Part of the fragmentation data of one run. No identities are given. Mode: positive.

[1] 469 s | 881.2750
471.105 <100.0%>
172.118 <88.4%>
473.103 <78.8%>
472.112 <22.8%>
286.046 <13.7%>
128.144 <13.5%>
268.030 <13.2%>
173.116 <11.5%>
116.055 <11.1%>
474.102 <10.5%>
288.061 <9.6%>
731.500 <8.8%>
164.987 <8.1%>
175.036 <8.1%>

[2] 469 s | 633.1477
633.153 <100.0%>
631.416 <91.4%>
631.451 <47.6%>
226.954 <39.0%>
357.083 <25.1%>
358.084 <24.2%>
290.074 <22.5%>
561.828 <22.5%>
151.081 <22.1%>
266.993 <22.1%>
363.786 <21.2%>
405.213 <21.2%>
188.073 <20.8%>
514.325 <20.8%>

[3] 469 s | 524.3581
524.361 <100.0%>
522.597 <31.0%>
484.366 <26.5%>
232.986 <25.0%>
252.865 <25.0%>
337.194 <25.0%>
522.322 <23.0%>
437.228 <21.5%>
283.267 <21.0%>
163.118 <20.5%>
184.894 <20.0%>
253.883 <20.0%>
123.012 <19.5%>
298.345 <19.0%>

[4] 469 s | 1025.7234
1025.724 <100.0%>
293.225 <27.7%>
351.105 <25.6%>
425.127 <23.1%>
574.423 <22.6%>
919.653 <22.6%>
383.107 <22.0%>
532.680 <22.0%>
550.311 <22.0%>
832.209 <22.0%>
255.058 <21.5%>
399.055 <21.0%>
414.772 <20.0%>
978.607 <20.0%>

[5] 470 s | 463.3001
463.305 <100.0%>
141.054 <45.5%>
315.279 <37.9%>
389.240 <31.1%>
113.067 <29.5%>
137.107 <29.5%>
184.896 <28.0%>
276.068 <28.0%>
241.066 <27.3%>
276.974 <27.3%>
177.109 <26.5%>
351.169 <26.5%>
195.069 <25.8%>
208.040 <25.0%>

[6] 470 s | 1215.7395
1215.737 <100.0%>
1215.730 <64.7%>
394.713 <13.2%>
226.955 <12.5%>
239.983 <10.9%>
158.956 <10.7%>
589.069 <10.2%>
615.156 <10.0%>
518.341 <9.7%>
638.998 <9.5%>
620.657 <9.3%>
999.569 <9.3%>
738.109 <9.1%>
243.945 <8.8%>

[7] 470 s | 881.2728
471.108 <100.0%>
473.102 <68.3%>
472.105 <38.7%>
172.115 <34.0%>
116.056 <23.4%>
475.105 <21.1%>
474.106 <16.1%>
167.999 <9.5%>
454.783 <9.5%>
265.953 <8.7%>
264.945 <8.5%>
539.898 <8.5%>
468.126 <8.3%>
481.261 <8.3%>

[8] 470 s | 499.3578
499.365 <100.0%>
161.872 <22.4%>
156.915 <20.7%>
316.309 <20.7%>
299.154 <19.8%>
204.960 <19.0%>
253.104 <19.0%>
130.032 <18.5%>
496.339 <18.1%>
140.143 <16.8%>
197.985 <16.8%>
386.128 <14.7%>
459.341 <14.7%>
488.131 <14.7%>

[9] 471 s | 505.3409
505.347 <100.0%>
282.965 <51.2%>
219.074 <43.9%>
170.992 <38.2%>
273.182 <38.2%>
297.201 <37.4%>
503.339 <36.6%>
344.794 <31.7%>
394.246 <31.7%>
200.866 <30.9%>
365.104 <30.9%>
221.156 <30.1%>
503.205 <30.1%>
135.003 <29.3%>

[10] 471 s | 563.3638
561.400 <100.0%>
179.075 <57.1%>
226.957 <57.1%>
436.770 <57.1%>
560.428 <57.1%>
158.967 <53.6%>
298.359 <53.6%>
282.278 <52.4%>
346.793 <50.0%>
553.594 <50.0%>
415.149 <48.8%>
504.322 <47.6%>
514.393 <47.6%>
515.314 <45.2%>

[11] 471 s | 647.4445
647.451 <100.0%>
645.500 <91.6%>
644.425 <74.8%>
174.079 <55.1%>
569.943 <55.1%>
117.057 <54.2%>
125.934 <53.3%>
587.476 <52.3%>
535.332 <51.4%>
543.015 <49.5%>
404.248 <46.7%>
247.136 <45.8%>
641.229 <44.8%>
175.951 <43.9%>

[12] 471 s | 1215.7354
1215.745 <100.0%>
265.970 <19.2%>
955.625 <13.7%>
436.765 <13.5%>
767.386 <12.2%>
243.942 <11.7%>
579.811 <11.7%>
252.885 <11.4%>
661.781 <11.4%>
417.235 <11.1%>
160.112 <10.9%>
934.882 <10.6%>
529.272 <10.1%>
373.138 <9.8%>

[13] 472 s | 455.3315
455.335 <100.0%>
321.173 <30.6%>
326.358 <20.4%>
184.887 <19.9%>
215.133 <19.4%>
203.149 <18.4%>
308.754 <18.4%>
281.113 <17.9%>
453.523 <17.3%>
309.118 <16.3%>
252.888 <15.3%>
171.004 <13.8%>
226.953 <13.8%>
331.038 <6.1%>

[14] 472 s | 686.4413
686.449 <100.0%>
683.673 <18.3%>
135.119 <16.7%>
684.430 <16.2%>
578.609 <14.3%>
184.899 <13.7%>
265.996 <12.9%>
347.171 <12.7%>
207.033 <12.4%>
652.419 <12.4%>
231.004 <10.5%>
329.237 <10.5%>
621.406 <10.5%>
282.283 <10.0%>

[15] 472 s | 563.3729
563.374 <100.0%>
561.395 <80.0%>
194.131 <49.6%>
560.402 <41.6%>
447.251 <40.8%>
138.050 <40.0%>
145.841 <40.0%>
181.086 <36.8%>
391.225 <36.8%>
561.342 <36.0%>
137.132 <35.2%>
236.989 <35.2%>
561.281 <34.4%>
213.937 <33.6%>

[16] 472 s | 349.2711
129.989 <100.0%>
347.171 <93.7%>
110.105 <81.2%>
265.175 <79.1%>
336.197 <20.8%>

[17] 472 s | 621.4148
621.409 <100.0%>
619.434 <40.6%>
235.136 <27.7%>
274.143 <27.2%>
129.989 <25.7%>
158.961 <25.2%>
260.969 <25.2%>
158.925 <24.3%>
553.893 <24.3%>
203.148 <23.8%>
618.464 <23.8%>
619.389 <23.8%>
579.327 <22.8%>
226.956 <22.3%>

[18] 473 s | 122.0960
107.076 <100.0%>
106.065 <60.4%>
109.069 <44.6%>

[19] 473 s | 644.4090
642.425 <100.0%>
234.151 <89.8%>
644.408 <78.2%>
584.395 <58.3%>
302.144 <51.0%>
528.325 <40.3%>
414.267 <37.4%>
207.137 <36.4%>
586.403 <35.9%>
228.140 <35.4%>
535.319 <35.0%>
641.500 <33.5%>
320.148 <32.5%>
534.347 <30.6%>

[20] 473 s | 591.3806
479.265 <100.0%>
589.391 <66.4%>
155.090 <38.1%>
367.138 <36.8%>
184.892 <36.1%>
422.279 <32.9%>
219.251 <32.3%>
525.374 <31.6%>
303.826 <31.0%>
371.164 <30.3%>
252.882 <29.7%>
532.808 <29.7%>
227.028 <29.0%>
397.303 <28.4%>

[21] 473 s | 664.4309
664.439 <100.0%>
311.300 <20.4%>
602.398 <11.5%>
226.951 <10.7%>
413.224 <10.3%>
661.522 <8.4%>
525.356 <8.1%>
621.783 <7.9%>
662.431 <7.4%>
116.058 <7.3%>
129.984 <7.3%>
328.191 <6.9%>
468.225 <6.9%>
133.088 <6.8%>

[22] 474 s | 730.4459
728.516 <100.0%>
727.498 <60.4%>
730.453 <33.7%>
254.153 <30.8%>
728.484 <30.8%>
184.887 <30.4%>
560.329 <28.3%>
727.998 <28.3%>
346.166 <27.1%>
313.892 <25.4%>
330.238 <23.3%>
348.793 <21.3%>
157.104 <20.4%>
301.167 <20.4%>

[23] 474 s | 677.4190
677.423 <100.0%>
279.086 <85.2%>
675.448 <73.1%>
505.288 <65.7%>
617.405 <58.3%>
207.105 <56.5%>
643.430 <54.6%>
634.377 <45.4%>
159.079 <43.5%>
389.133 <43.5%>
359.909 <42.6%>
361.247 <41.7%>
429.286 <41.7%>
147.057 <40.7%>

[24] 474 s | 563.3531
179.072 <100.0%>
197.082 <56.6%>
151.078 <30.9%>
561.386 <26.6%>
310.315 <20.3%>
279.077 <17.4%>
391.203 <16.0%>
560.395 <16.0%>
133.065 <15.7%>
448.267 <15.3%>
180.072 <14.9%>
392.220 <14.3%>
181.121 <13.9%>
121.063 <13.7%>

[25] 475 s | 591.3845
591.387 <100.0%>
479.256 <30.6%>
589.425 <25.9%>
252.880 <22.9%>
589.380 <14.9%>
367.120 <13.8%>
589.555 <13.5%>
337.160 <12.1%>
589.745 <12.1%>
373.237 <11.6%>
184.890 <11.3%>
480.265 <11.3%>
115.076 <11.0%>
268.941 <11.0%>

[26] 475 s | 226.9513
210.117 <100.0%>
209.120 <64.1%>
131.087 <54.3%>
183.084 <46.7%>
168.099 <45.7%>
158.098 <43.5%>
184.103 <43.5%>
195.091 <42.4%>
198.108 <42.4%>
114.958 <41.3%>
97.066 <39.1%>
120.115 <39.1%>
182.086 <37.0%>
185.103 <37.0%>

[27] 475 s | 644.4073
642.421 <100.0%>
262.144 <11.2%>
235.151 <10.7%>
477.320 <10.6%>
584.400 <8.5%>
283.257 <8.2%>
478.329 <7.2%>
549.521 <7.2%>
445.270 <6.8%>
363.174 <6.7%>
173.067 <6.6%>
256.141 <6.5%>
176.143 <6.3%>
260.154 <6.3%>

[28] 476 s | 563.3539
560.396 <100.0%>
151.078 <79.9%>
197.080 <60.9%>
561.394 <57.0%>
179.070 <44.6%>
391.208 <41.5%>
133.063 <41.1%>
161.058 <38.8%>
158.963 <38.4%>
198.078 <35.3%>
449.276 <32.2%>
452.227 <31.8%>
282.275 <28.3%>
451.230 <27.9%>

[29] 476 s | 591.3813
591.383 <100.0%>
461.249 <20.7%>
479.260 <20.2%>
589.429 <14.2%>
480.277 <13.6%>
95.084 <13.1%>
388.865 <12.9%>
297.345 <12.6%>
479.305 <12.6%>
542.563 <12.6%>
463.242 <11.8%>
535.342 <11.8%>
97.113 <11.3%>
588.447 <11.0%>

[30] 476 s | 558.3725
558.377 <100.0%>
236.128 <56.8%>
446.256 <50.2%>
390.185 <35.4%>
498.361 <31.4%>
134.071 <28.8%>
334.132 <28.8%>
443.956 <26.2%>
448.267 <24.0%>
372.181 <23.6%>
335.139 <23.1%>
239.090 <22.3%>
500.358 <21.8%>
554.388 <21.4%>

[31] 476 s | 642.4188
642.423 <100.0%>
283.264 <24.6%>
278.146 <15.1%>
414.261 <13.8%>
280.159 <10.6%>
305.158 <10.1%>
586.414 <9.7%>
371.178 <9.3%>
176.114 <9.0%>
477.315 <8.8%>
526.391 <8.8%>
475.418 <8.7%>
207.127 <8.5%>
234.152 <8.4%>

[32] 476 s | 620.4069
620.410 <100.0%>
219.103 <10.2%>
513.989 <8.6%>
559.800 <8.6%>
538.787 <8.1%>
158.963 <8.0%>
202.958 <8.0%>
487.453 <8.0%>
423.478 <7.7%>
379.356 <7.5%>
617.433 <7.5%>
617.877 <7.4%>
618.416 <7.4%>
151.069 <7.0%>

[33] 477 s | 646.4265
646.430 <100.0%>
223.100 <72.2%>
644.414 <35.7%>
234.149 <25.9%>
474.280 <25.3%>
586.403 <22.1%>
534.304 <19.7%>
216.141 <19.1%>
213.077 <18.5%>
232.139 <18.5%>
587.399 <18.0%>
584.400 <17.8%>
589.361 <17.6%>
532.295 <17.0%>

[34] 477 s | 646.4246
646.430 <100.0%>
586.407 <29.3%>
223.099 <25.6%>
587.409 <24.7%>
643.420 <22.0%>
644.408 <20.1%>
207.144 <19.5%>
362.159 <18.6%>
474.277 <18.0%>
262.147 <17.9%>
278.145 <17.0%>
234.149 <16.6%>
244.136 <15.5%>
475.290 <14.9%>

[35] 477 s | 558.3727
558.372 <100.0%>
500.370 <66.4%>
388.244 <63.4%>
276.120 <52.6%>
236.130 <47.9%>
448.268 <41.8%>
254.139 <40.5%>
334.119 <39.2%>
238.129 <35.8%>
181.127 <35.4%>
446.247 <32.3%>
372.165 <31.9%>
190.122 <29.7%>
368.163 <28.0%>

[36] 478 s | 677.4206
617.398 <100.0%>
675.466 <73.0%>
618.395 <72.2%>
505.283 <57.9%>
506.265 <50.4%>
289.166 <45.1%>
234.233 <41.4%>
565.323 <41.4%>
598.427 <39.9%>
375.208 <37.6%>
381.452 <37.6%>
279.083 <35.3%>
637.849 <35.3%>
416.130 <34.6%>

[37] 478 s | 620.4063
620.408 <100.0%>
133.093 <15.3%>
618.324 <11.1%>
617.416 <9.5%>
307.363 <8.9%>
244.138 <8.6%>
380.244 <8.4%>
177.111 <7.9%>
233.168 <7.9%>
309.324 <7.5%>
415.276 <7.5%>
617.317 <7.5%>
297.245 <7.3%>
117.096 <7.2%>

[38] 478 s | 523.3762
523.380 <100.0%>
219.026 <41.7%>
509.838 <41.7%>
267.002 <40.2%>
224.927 <38.6%>
257.233 <38.6%>
467.290 <35.4%>
308.271 <33.9%>
380.081 <33.1%>
520.444 <33.1%>
337.167 <32.3%>
455.245 <32.3%>
482.291 <32.3%>
330.245 <31.5%>

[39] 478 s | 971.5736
897.510 <100.0%>
898.510 <54.3%>
858.461 <41.0%>
896.490 <30.4%>
857.453 <28.6%>
899.486 <23.1%>
333.092 <22.6%>
402.201 <19.0%>
830.318 <17.9%>
896.482 <16.9%>
915.578 <15.8%>
969.576 <15.8%>
859.452 <15.1%>
619.325 <14.8%>

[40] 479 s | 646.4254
646.433 <100.0%>
586.406 <58.1%>
590.392 <46.0%>
474.278 <45.1%>
262.148 <36.6%>
280.151 <36.6%>
216.138 <31.5%>
396.280 <30.3%>
234.154 <30.0%>
414.264 <29.7%>
526.388 <29.3%>
174.134 <28.4%>
274.149 <26.5%>
205.090 <25.9%>

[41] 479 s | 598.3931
598.398 <100.0%>
595.385 <9.6%>
356.180 <8.4%>
380.877 <7.3%>
533.198 <7.1%>
226.955 <6.6%>
596.218 <6.6%>
197.008 <6.4%>
329.269 <6.3%>
123.122 <6.1%>
183.108 <5.9%>
322.311 <5.9%>
350.165 <5.9%>
98.876 <5.7%>

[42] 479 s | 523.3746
523.378 <100.0%>
482.338 <47.9%>
520.825 <43.1%>
204.988 <38.9%>
97.060 <29.9%>
280.036 <29.2%>
507.432 <29.2%>
107.075 <27.8%>
184.888 <27.8%>
356.818 <27.8%>
481.285 <27.8%>
135.003 <26.4%>
283.266 <25.7%>
290.025 <25.7%>

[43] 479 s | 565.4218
197.082 <100.0%>
563.372 <98.8%>
565.429 <70.3%>
179.072 <68.7%>
198.086 <34.5%>
451.254 <32.9%>
452.247 <30.9%>
369.212 <30.1%>
201.119 <25.2%>
133.068 <24.4%>
561.864 <23.2%>
281.305 <22.8%>
370.198 <22.8%>
136.085 <21.9%>

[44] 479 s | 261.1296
261.133 <100.0%>
133.090 <41.8%>
232.108 <36.9%>
205.085 <33.6%>
198.055 <28.7%>
248.100 <28.7%>
176.149 <25.4%>
227.045 <25.4%>
234.123 <20.5%>
245.137 <12.3%>

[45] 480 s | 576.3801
576.385 <100.0%>
122.096 <12.0%>
371.165 <7.8%>
573.441 <7.3%>
144.077 <5.4%>
296.906 <5.4%>
540.359 <5.2%>
133.088 <5.2%>
290.996 <5.2%>
293.145 <5.1%>
123.093 <4.9%>
226.952 <4.9%>
574.400 <4.8%>
193.089 <4.6%>

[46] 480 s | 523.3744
523.379 <100.0%>
482.285 <62.7%>
481.286 <55.2%>
385.170 <52.2%>
482.335 <44.0%>
283.249 <38.8%>
184.888 <37.3%>
371.179 <36.6%>
462.749 <36.6%>
184.913 <35.8%>
455.347 <35.1%>
116.066 <34.3%>
182.895 <34.3%>
158.955 <31.3%>

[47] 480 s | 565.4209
563.377 <100.0%>
451.237 <38.4%>
197.082 <34.1%>
229.080 <24.4%>
226.955 <24.0%>
389.254 <22.9%>
244.200 <22.5%>
175.966 <21.3%>
562.406 <21.3%>
299.297 <20.9%>
391.214 <19.8%>
562.372 <19.0%>
208.140 <17.4%>
239.087 <17.4%>

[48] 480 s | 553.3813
553.381 <100.0%>
391.281 <31.4%>
551.628 <20.1%>
550.632 <15.4%>
298.351 <11.8%>
347.177 <11.8%>
333.119 <11.0%>
487.299 <11.0%>
196.146 <9.9%>
170.939 <9.5%>
163.118 <8.9%>
129.988 <8.7%>
144.079 <8.7%>
337.913 <8.7%>

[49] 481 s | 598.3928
598.401 <100.0%>
127.100 <20.3%>
410.014 <20.0%>
596.407 <19.7%>
175.036 <18.6%>
184.892 <16.9%>
133.086 <15.9%>
365.240 <15.9%>
316.046 <15.5%>
126.988 <15.2%>
532.348 <15.2%>
596.296 <14.8%>
424.187 <14.5%>
256.907 <14.1%>

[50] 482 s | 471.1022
172.115 <100.0%>
116.053 <61.6%>
362.230 <33.8%>
135.042 <18.7%>
392.040 <18.0%>
286.046 <17.1%>
125.058 <16.4%>
173.120 <15.7%>
182.895 <15.1%>
469.328 <15.1%>
117.053 <14.8%>
128.141 <14.8%>
153.051 <14.8%>
431.478 <14.8%>

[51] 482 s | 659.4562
659.459 <100.0%>
269.151 <51.1%>
333.151 <46.0%>
417.271 <44.9%>
465.332 <36.3%>
599.446 <33.6%>
223.143 <30.6%>
381.283 <29.0%>
305.160 <24.7%>
353.203 <24.2%>
547.345 <19.6%>
122.099 <19.1%>
307.203 <18.8%>
418.265 <18.8%>

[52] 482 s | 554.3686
554.374 <100.0%>
391.282 <19.8%>
552.364 <19.7%>
551.630 <9.9%>
392.280 <8.2%>
551.833 <6.6%>
443.290 <6.5%>
401.447 <5.9%>
480.204 <5.5%>
111.042 <5.3%>
274.113 <5.0%>
392.302 <4.8%>
105.896 <4.7%>
196.074 <4.7%>

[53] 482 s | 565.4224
565.423 <100.0%>
563.377 <96.4%>
179.084 <42.7%>
239.092 <42.1%>
562.401 <40.1%>
532.856 <34.0%>
377.285 <28.4%>
561.341 <28.4%>
168.939 <26.9%>
317.850 <26.9%>
135.005 <24.9%>
140.033 <24.4%>
283.290 <24.4%>
397.235 <24.4%>

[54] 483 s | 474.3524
362.232 <100.0%>
116.055 <93.5%>
474.359 <88.3%>
172.116 <82.3%>
171.069 <37.2%>
173.115 <34.6%>
288.033 <29.9%>
360.209 <29.9%>
363.234 <27.3%>
152.093 <26.8%>
472.345 <26.4%>
122.998 <25.1%>
132.094 <25.1%>
232.087 <24.2%>

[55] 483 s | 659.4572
659.464 <100.0%>
599.440 <90.5%>
465.347 <76.9%>
223.145 <75.1%>
139.125 <66.8%>
466.330 <64.5%>
335.271 <54.4%>
353.210 <52.1%>
598.412 <46.8%>
269.152 <46.1%>
547.335 <45.6%>
320.869 <43.8%>
577.472 <43.8%>
184.891 <43.2%>

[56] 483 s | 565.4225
563.375 <100.0%>
173.076 <28.8%>
532.349 <26.0%>
158.968 <23.6%>
184.888 <23.3%>
397.251 <19.4%>
495.328 <18.8%>
226.951 <18.1%>
239.107 <18.1%>
310.309 <18.1%>
562.592 <18.1%>
354.383 <17.7%>
269.245 <17.0%>
310.337 <17.0%>

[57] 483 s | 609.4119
609.413 <100.0%>
310.315 <32.8%>
282.282 <27.6%>
606.890 <22.8%>
284.268 <20.3%>
196.004 <18.6%>
606.494 <18.3%>
283.261 <17.9%>
539.652 <17.9%>
607.407 <17.9%>
174.129 <16.9%>
190.117 <16.6%>
149.060 <15.5%>
205.113 <15.5%>

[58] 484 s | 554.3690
554.368 <100.0%>
551.358 <21.8%>
391.280 <21.2%>
297.314 <15.9%>
290.041 <15.3%>
215.077 <14.1%>
281.313 <13.8%>
297.276 <13.8%>
443.284 <13.8%>
123.113 <13.5%>
129.988 <13.5%>
149.016 <13.5%>
254.114 <13.5%>
227.204 <12.9%>

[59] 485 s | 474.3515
172.116 <100.0%>
305.130 <64.0%>
361.195 <62.0%>
116.057 <49.7%>
249.069 <38.0%>
184.887 <23.0%>
306.136 <22.3%>
362.236 <22.0%>
189.048 <19.0%>
408.476 <16.3%>
194.869 <15.7%>
118.045 <15.0%>
450.210 <14.7%>
193.106 <14.3%>

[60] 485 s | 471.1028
172.114 <100.0%>
116.053 <43.8%>
249.069 <40.2%>
361.191 <29.6%>
305.132 <28.4%>
250.074 <17.6%>
469.388 <15.4%>
360.217 <13.2%>
417.253 <12.8%>
399.253 <12.4%>
284.027 <12.0%>
362.211 <10.7%>
288.031 <10.3%>
275.109 <9.3%>

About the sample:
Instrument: maXis
Study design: Spectral library of NIH Natural Product Library compounds, each acquired as a single pure compound at 10 µM in methanol by LC-MS/MS. There is no biological comparison; the runs serve as reference spectra.
Preparation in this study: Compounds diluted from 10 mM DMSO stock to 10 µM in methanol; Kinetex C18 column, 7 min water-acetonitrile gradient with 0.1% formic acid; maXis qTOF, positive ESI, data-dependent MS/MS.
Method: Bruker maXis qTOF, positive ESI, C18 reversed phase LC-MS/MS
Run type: standard
Material: natural product library compound MLS000728624
Dataset: NIH Natural Products Library
